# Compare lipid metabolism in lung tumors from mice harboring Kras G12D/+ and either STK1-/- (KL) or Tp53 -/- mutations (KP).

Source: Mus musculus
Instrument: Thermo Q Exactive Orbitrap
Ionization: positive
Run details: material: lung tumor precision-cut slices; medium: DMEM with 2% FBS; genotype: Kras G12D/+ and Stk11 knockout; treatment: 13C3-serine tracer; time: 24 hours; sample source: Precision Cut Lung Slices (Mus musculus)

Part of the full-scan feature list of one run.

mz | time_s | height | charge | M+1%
930.760 | 1045 | 8.4e6 | - | -
1424.391 | 1045 | 2.7e6 | 1 | 120
748.681 | 1045 | 9.9e5 | 1 | 51
967.827 | 1045 | 9.1e5 | - | -
884.842 | 1045 | 8.8e5 | - | -
979.772 | 1046 | 2.9e6 | 1 | 77
947.736 | 1046 | 7.7e5 | - | -
1005.858 | 1047 | 1.4e6 | - | -
890.816 | 1047 | 1.6e6 | - | -
724.527 | 1047 | 1.4e6 | 1 | 44
931.763 | 1048 | 2.7e6 | - | -
984.896 | 1048 | 2.1e6 | - | -
956.769 | 1048 | 1.8e6 | - | -
980.859 | 1048 | 1.4e6 | - | -
868.782 | 1048 | 1.0e6 | 1 | 48
937.832 | 1048 | 7.1e5 | - | -
945.732 | 1048 | 2.9e6 | 1 | 65
1002.848 | 1048 | 2.6e6 | 1 | 66
1649.446 | 1048 | 1.1e6 | - | -
836.676 | 1048 | 8.5e5 | 1 | 79
894.829 | 1048 | 7.7e5 | - | -
933.789 | 1049 | 1.2e6 | - | -
981.857 | 1050 | 2.4e6 | 1 | 56
889.762 | 1050 | 1.6e6 | - | -
955.814 | 1050 | 1.3e6 | - | -
1647.447 | 1050 | 9.8e5 | - | -
875.710 | 1050 | 1.9e6 | - | -
603.534 | 1051 | 1.4e6 | - | -
888.819 | 1051 | 1.4e6 | - | -
865.768 | 1051 | 7.8e5 | - | -
891.820 | 1051 | 1.1e6 | - | -
782.722 | 1051 | 9.8e5 | - | -
979.814 | 1052 | 2.0e6 | - | -
864.765 | 1052 | 1.5e6 | - | -
1650.446 | 1052 | 7.4e5 | - | -
978.848 | 1053 | 4.0e6 | - | -
991.826 | 1053 | 1.3e6 | 1 | 65
1648.447 | 1053 | 1.1e6 | - | -
934.851 | 1053 | 1.0e6 | - | -
908.777 | 1053 | 9.1e5 | - | -
934.822 | 1053 | 3.5e6 | 1 | 75
867.781 | 1053 | 1.7e6 | - | -
893.827 | 1053 | 1.4e6 | - | -
935.875 | 1053 | 1.0e6 | - | -
904.745 | 1054 | 1.1e6 | - | -
934.790 | 1054 | 9.6e5 | - | -
890.764 | 1054 | 9.6e5 | - | -
959.825 | 1054 | 7.9e5 | - | -
906.790 | 1054 | 7.2e5 | - | -
969.732 | 1054 | 4.1e6 | - | -
933.868 | 1054 | 8.8e5 | - | -
926.729 | 1056 | 3.4e6 | 1 | 40
933.847 | 1056 | 2.9e6 | - | -
908.836 | 1056 | 7.5e5 | - | -
970.734 | 1056 | 3.0e6 | 1 | 37
978.811 | 1056 | 2.3e6 | - | -
990.823 | 1056 | 1.8e6 | - | -
932.769 | 1056 | 1.6e6 | - | -
941.699 | 1056 | 1.3e6 | - | -
958.821 | 1056 | 1.0e6 | - | -
859.758 | 1056 | 8.7e5 | - | -
962.816 | 1056 | 8.4e5 | - | -
907.795 | 1056 | 7.3e5 | - | -
815.700 | 1057 | 2.0e6 | 1 | 68
627.534 | 1057 | 1.4e6 | - | -
814.687 | 1057 | 1.1e6 | - | -
650.644 | 1057 | 7.6e5 | - | -
599.503 | 1057 | 7.2e5 | 1 | 49
840.765 | 1057 | 1.4e6 | - | -
800.712 | 1057 | 9.9e5 | 1 | 67
925.727 | 1058 | 5.1e6 | - | -
863.789 | 1058 | 6.0e6 | 1 | 34
882.754 | 1058 | 3.3e6 | 1 | 70
936.828 | 1058 | 1.2e6 | - | -
932.863 | 1058 | 8.6e5 | - | -
936.877 | 1058 | 8.5e5 | - | -
696.665 | 1059 | 2.9e6 | - | -
856.775 | 1059 | 2.8e6 | 1 | 63
1205.333 | 1059 | 1.4e6 | - | -
824.770 | 1059 | 1.4e6 | 1 | 69
858.754 | 1059 | 1.3e6 | - | -
906.791 | 1059 | 1.2e6 | - | -
841.768 | 1059 | 9.6e5 | - | -
897.767 | 1059 | 2.7e6 | - | -
815.700 | 1059 | 2.5e6 | - | -
813.683 | 1059 | 2.2e6 | - | -
623.503 | 1059 | 1.1e6 | 1 | 62
879.812 | 1059 | 8.8e5 | - | -
563.539 | 1059 | 7.6e5 | - | -
823.749 | 1060 | 8.8e5 | - | -
1206.332 | 1061 | 8.7e5 | - | -
1202.334 | 1061 | 1.8e6 | 1 | 117
697.668 | 1061 | 1.3e6 | - | -
942.703 | 1061 | 8.9e5 | - | -
881.778 | 1062 | 6.5e6 | - | -
973.724 | 1062 | 2.7e6 | 1 | 75
900.714 | 1062 | 2.1e6 | 1 | 36
936.749 | 1062 | 7.9e5 | 1 | 38
701.620 | 1062 | 7.5e5 | - | -
966.823 | 1062 | 1.2e6 | - | -
886.734 | 1062 | 8.2e5 | 1 | 31
935.746 | 1063 | 9.1e5 | - | -
812.676 | 1063 | 7.5e5 | - | -
899.710 | 1064 | 3.5e6 | - | -
849.694 | 1064 | 3.1e6 | 1 | 63
905.756 | 1064 | 2.8e6 | - | -
825.694 | 1064 | 1.6e6 | 1 | 51
873.774 | 1064 | 1.4e6 | - | -
885.731 | 1064 | 1.4e6 | - | -
865.669 | 1064 | 8.3e5 | 1 | 63
962.791 | 1064 | 7.6e5 | - | -
915.684 | 1064 | 1.0e6 | - | -
673.589 | 1065 | 3.8e6 | 1 | 48
989.698 | 1065 | 9.7e5 | - | -
895.716 | 1068 | 1.0e6 | - | -
718.575 | 1072 | 9.0e5 | 1 | 36
720.591 | 1072 | 8.7e5 | 1 | 35
813.685 | 1072 | 2.7e6 | 1 | 51
815.701 | 1072 | 2.1e6 | 1 | 52
811.669 | 1072 | 9.5e5 | 1 | 58
734.570 | 1075 | 8.0e6 | 1 | 43
732.554 | 1075 | 5.2e6 | 1 | 42
706.539 | 1075 | 3.1e6 | 1 | 41
758.570 | 1075 | 2.0e6 | 1 | 46
760.586 | 1075 | 1.7e6 | 1 | 47
782.570 | 1075 | 1.6e6 | 1 | 47
703.575 | 1075 | 8.3e5 | 1 | 45
806.570 | 1075 | 7.3e5 | 1 | 46
756.553 | 1075 | 7.0e5 | 1 | 49
784.513 | 1080 | 1.4e6 | - | -
765.539 | 1080 | 7.9e5 | - | -
812.544 | 1081 | 5.7e6 | 1 | 57
790.560 | 1081 | 5.4e6 | 1 | 53
836.545 | 1081 | 2.9e6 | 1 | 59
815.554 | 1081 | 2.3e6 | 1 | 41
839.555 | 1081 | 2.2e6 | 1 | 38
762.529 | 1081 | 2.1e6 | 1 | 47
788.545 | 1081 | 2.0e6 | 1 | 50
793.570 | 1081 | 1.3e6 | - | -
834.527 | 1081 | 1.2e6 | - | -
787.523 | 1081 | 7.6e5 | - | -
808.514 | 1081 | 7.1e5 | 1 | 61
811.524 | 1081 | 8.6e5 | - | -
785.517 | 1082 | 7.0e5 | 1 | 22
